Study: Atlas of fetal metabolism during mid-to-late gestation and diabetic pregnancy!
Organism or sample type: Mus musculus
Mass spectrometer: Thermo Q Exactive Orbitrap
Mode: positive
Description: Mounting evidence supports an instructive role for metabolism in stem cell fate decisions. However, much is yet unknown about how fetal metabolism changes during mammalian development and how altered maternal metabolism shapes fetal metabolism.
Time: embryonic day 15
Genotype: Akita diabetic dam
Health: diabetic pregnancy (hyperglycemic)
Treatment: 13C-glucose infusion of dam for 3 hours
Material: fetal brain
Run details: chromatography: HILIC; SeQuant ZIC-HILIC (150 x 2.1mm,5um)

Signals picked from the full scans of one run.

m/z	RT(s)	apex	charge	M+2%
281.0728	581	2.3e5	-	-
284.0828	581	2.0e5	-	-
212.0861	581	1.6e5	-	-
282.0761	581	1.0e5	-	-
267.0563	581	9.4e4	-	-
710.3624	581	9.4e4	-	-
226.0185	581	8.0e4	-	-
246.0359	581	6.3e4	-	-
227.0221	581	6.0e4	-	-
245.0326	581	5.5e4	-	-
265.0493	581	5.0e4	-	-
551.9514	581	4.8e4	1	-
207.0051	581	4.6e4	-	-
249.0459	581	4.3e4	-	-
231.0355	581	4.3e4	-	-
521.0652	581	3.7e4	-	-
790.0033	581	3.6e4	1	-
266.0528	581	3.3e4	-	-
472.1236	581	2.9e4	-	-
484.2749	581	2.7e4	-	-
229.0285	581	2.4e4	-	-
590.0281	581	1.4e4	-	-
681.3532	581	1.4e4	-	-
283.0180	585	1.3e5	-	-
277.1021	585	1.1e5	-	-
744.0808	585	4.5e4	-	-
462.1928	585	3.8e4	-	-
993.5042	585	3.7e4	-	-
262.1383	585	3.6e4	-	-
285.0246	585	3.4e4	-	-
320.1081	585	2.4e4	-	-
289.0381	585	2.2e4	-	-
595.9337	585	2.0e4	-	-
78.8809	585	9.9e3	-	-
290.1449	588	8.3e4	-	-
304.1605	588	8.0e4	-	-
386.2307	588	3.6e4	-	-
221.1487	588	3.0e4	-	-
175.0820	588	2.8e4	-	-
145.0969	588	2.5e4	-	-
622.0679	588	2.3e4	-	-
175.1186	588	2.0e4	-	-
175.1359	588	1.6e4	-	-
238.1793	588	1.3e4	-	-
354.2838	588	9.9e3	-	-
131.1177	591	1.9e5	1	-
276.1547	591	1.0e5	1	-
133.1244	591	6.5e4	-	-
305.0348	591	5.5e4	-	-
812.0911	591	5.3e4	-	-
565.1262	591	3.3e4	-	-
993.7050	591	2.4e4	-	-
451.1657	591	2.4e4	-	-
827.7521	591	2.3e4	-	-
176.1409	591	1.9e4	-	-
247.0932	591	1.9e4	-	-
360.1489	591	1.3e4	-	-
336.1390	594	2.3e5	1	-
350.1546	594	1.9e5	1	-
626.2133	594	1.7e5	-	-
516.1843	594	1.4e5	1	-
287.0866	594	1.4e5	-	-
488.1625	594	1.2e5	1	-
647.1429	594	1.2e5	-	-
212.1051	594	1.1e5	-	-
424.1547	594	9.8e4	1	-
322.1232	594	9.2e4	-	-
612.1792	594	6.4e4	-	-
158.0441	594	5.1e4	-	-
446.1157	594	5.0e4	-	-
547.1631	594	4.4e4	-	-
88.0389	594	4.2e4	-	-
834.0635	594	3.9e4	-	-
212.1169	594	3.6e4	-	-
265.0554	594	3.6e4	-	-
394.1443	594	3.3e4	-	-
426.1709	594	2.9e4	-	-
269.0761	594	2.9e4	-	-
76.2735	594	2.6e4	-	-
241.0811	594	2.2e4	-	-
828.7557	594	2.0e4	-	-
245.0769	594	1.7e4	-	-
175.1517	594	1.6e4	-	-
206.0548	594	1.5e4	-	-
227.2113	594	1.3e4	-	-
217.0814	594	1.2e4	-	-
404.0242	598	2.0e5	1	-
192.0499	598	1.1e5	-	-
290.0974	598	1.1e5	-	-
305.0419	598	5.3e4	-	-
349.0609	598	4.5e4	-	-
186.9999	598	3.5e4	-	-
460.1660	598	1.8e4	-	-
426.0061	598	1.7e4	-	-
243.1366	598	1.3e4	-	-
100.1123	598	1.2e4	-	-
366.1495	601	1.4e5	1	-
554.1402	601	3.4e4	-	-
235.1168	601	3.1e4	-	-
340.0795	601	2.9e4	-	-
342.2010	601	2.9e4	-	-
184.0084	601	2.1e4	-	-
156.0552	601	1.3e4	-	-
189.1481	601	1.1e4	-	-
117.0659	601	1.0e4	-	-
218.1381	601	9.5e3	-	-
917.2471	604	3.2e4	-	-
171.0529	604	1.6e4	-	-
118.0519	604	1.3e4	-	-
288.9778	604	1.1e4	-	-
147.1125	607	2.0e5	-	-
238.0373	607	1.1e5	-	-
291.0815	607	7.7e4	-	-
828.0875	607	6.0e4	2	-
399.1433	607	5.7e4	-	-
382.1992	607	5.7e4	-	-
617.1542	607	4.6e4	-	-
74.0970	607	3.6e4	-	-
184.0680	607	2.7e4	-	-
313.0631	607	2.4e4	-	-
171.1376	607	1.8e4	-	-
968.7206	607	1.3e4	-	-
242.1573	607	1.2e4	-	-
84.0812	607	1.2e4	-	-
284.0522	607	1.2e4	-	-
141.0907	607	8.9e3	-	-
669.0769	611	1.4e5	1	43
250.0502	611	1.1e5	-	-
212.0096	611	8.1e4	-	-
308.5875	611	5.1e4	-	-
824.2442	611	4.3e4	1	-
930.2224	611	4.2e4	2	-
919.7344	611	4.2e4	2	-
146.1649	611	3.5e4	-	-
257.1487	611	3.4e4	-	-
315.1848	611	3.0e4	-	-
484.1150	611	3.0e4	-	-
618.0711	611	3.0e4	-	-
70.5706	611	2.4e4	-	-
203.1831	611	2.3e4	-	-
153.2876	611	2.1e4	-	-
257.1682	611	1.9e4	-	-
244.1899	611	1.6e4	-	-
89.1077	611	1.3e4	-	-
226.1069	611	1.3e4	-	-
139.0499	611	1.2e4	-	-
225.1226	611	1.1e4	-	-
229.1988	611	1.1e4	-	-
439.2095	611	1.0e4	-	-
81.0175	611	9.7e3	-	-
183.1013	611	9.6e3	-	-
590.0876	614	1.0e5	1	-
537.0973	614	8.2e4	2	-
277.1020	614	7.6e4	-	-
746.0960	614	5.9e4	1	-
355.0176	614	5.4e4	-	-
651.1105	614	5.2e4	1	-
176.0914	614	2.7e4	-	-
372.0445	614	2.7e4	-	-
246.1329	614	2.2e4	-	-
104.0594	614	1.3e4	-	-
104.0955	617	1.3e5	-	-
188.1152	617	6.2e4	-	-
657.1213	617	4.1e4	-	-
206.1517	617	3.1e4	-	-
204.1470	617	3.0e4	-	-
104.0917	617	2.7e4	-	-
556.1355	617	2.4e4	-	-
203.2264	617	2.4e4	-	-
212.0718	617	2.2e4	-	-
203.1188	617	1.9e4	-	-
203.1400	617	1.7e4	-	-
203.0751	617	1.5e4	-	-
171.1722	617	1.2e4	-	-
104.0798	620	1.7e5	1	-
104.1350	620	1.7e5	1	-
273.1470	620	1.0e5	-	-
104.1189	620	1.0e5	-	-
104.0963	620	9.6e4	-	-
301.1514	620	6.6e4	-	-
612.1253	620	5.2e4	-	-
104.1211	620	4.9e4	-	-
375.2223	620	4.3e4	-	-
104.1139	620	3.5e4	-	-
388.1083	620	2.2e4	-	-
300.1911	620	2.0e4	-	-
775.2089	620	1.5e4	-	-
755.0872	620	1.2e4	-	-
711.1242	623	1.6e5	1	17
733.1062	623	6.9e4	1	-
249.0709	623	5.4e4	-	-
245.0761	623	5.1e4	-	-
203.0721	623	2.1e4	-	-
270.0575	623	1.5e4	-	-
285.0685	623	1.5e4	-	-
467.9958	623	1.0e4	-	-
104.1358	627	2.4e5	1	-
104.1034	627	1.2e5	-	-
248.0756	627	9.8e4	-	-
142.9382	627	7.4e4	-	-
